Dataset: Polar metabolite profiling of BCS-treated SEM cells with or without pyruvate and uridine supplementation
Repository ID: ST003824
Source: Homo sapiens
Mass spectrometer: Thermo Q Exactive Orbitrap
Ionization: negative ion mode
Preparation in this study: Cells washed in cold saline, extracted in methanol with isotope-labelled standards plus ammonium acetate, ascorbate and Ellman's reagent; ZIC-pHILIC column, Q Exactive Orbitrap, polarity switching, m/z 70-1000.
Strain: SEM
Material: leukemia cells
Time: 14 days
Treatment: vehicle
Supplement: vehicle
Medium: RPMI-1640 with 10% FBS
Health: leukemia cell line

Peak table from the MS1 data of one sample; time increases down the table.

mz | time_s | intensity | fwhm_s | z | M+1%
802.932 | 395 | 9.5e4 | 8 | - | -
172.958 | 395 | 6.3e4 | 18 | - | -
297.153 | 396 | 5.9e4 | 8 | - | -
384.975 | 396 | 3.9e5 | 51 | - | -
425.988 | 396 | 2.5e5 | 30 | - | -
197.979 | 396 | 9.2e4 | 12 | - | -
112.999 | 396 | 5.7e4 | 14 | - | -
156.001 | 396 | 5.6e4 | 8 | - | -
362.956 | 398 | 7.1e4 | 15 | - | -
518.016 | 398 | 5.6e4 | 20 | - | -
275.044 | 399 | 7.9e4 | 14 | - | -
200.986 | 399 | 7.3e4 | 14 | - | -
159.015 | 399 | 5.3e4 | 11 | - | -
557.024 | 401 | 1.1e5 | 10 | - | -
260.992 | 401 | 9.6e5 | 4 | 1 | 14
276.987 | 401 | 7.2e5 | 3 | 1 | 9
330.047 | 401 | 6.8e5 | 3 | - | -
586.993 | 401 | 5.8e5 | 3 | 1 | 24
426.937 | 401 | 5.4e5 | 3 | 1 | 14
350.977 | 401 | 5.2e5 | 3 | 1 | 20
275.980 | 401 | 5.1e5 | 4 | - | -
273.976 | 401 | 4.6e5 | 5 | - | -
812.923 | 401 | 4.2e5 | 6 | - | -
122.991 | 401 | 4.1e5 | 6 | - | -
303.975 | 401 | 4.0e5 | 5 | - | -
416.946 | 401 | 3.3e5 | 6 | - | -
98.743 | 401 | 3.0e5 | 6 | - | -
398.959 | 401 | 2.6e5 | 6 | - | -
394.756 | 401 | 2.5e5 | 6 | - | -
232.974 | 401 | 2.5e5 | 3 | - | -
261.980 | 401 | 2.4e5 | 3 | - | -
273.999 | 401 | 2.3e5 | 4 | - | -
233.981 | 401 | 2.1e5 | 3 | - | -
395.169 | 401 | 2.1e5 | 3 | - | -
427.054 | 401 | 2.0e5 | 3 | - | -
270.101 | 401 | 1.7e5 | 50 | - | -
625.951 | 401 | 1.5e5 | 7 | 1 | 27
321.984 | 401 | 1.1e5 | 5 | - | -
426.070 | 401 | 1.1e5 | 3 | - | -
302.052 | 401 | 1.0e5 | 3 | - | -
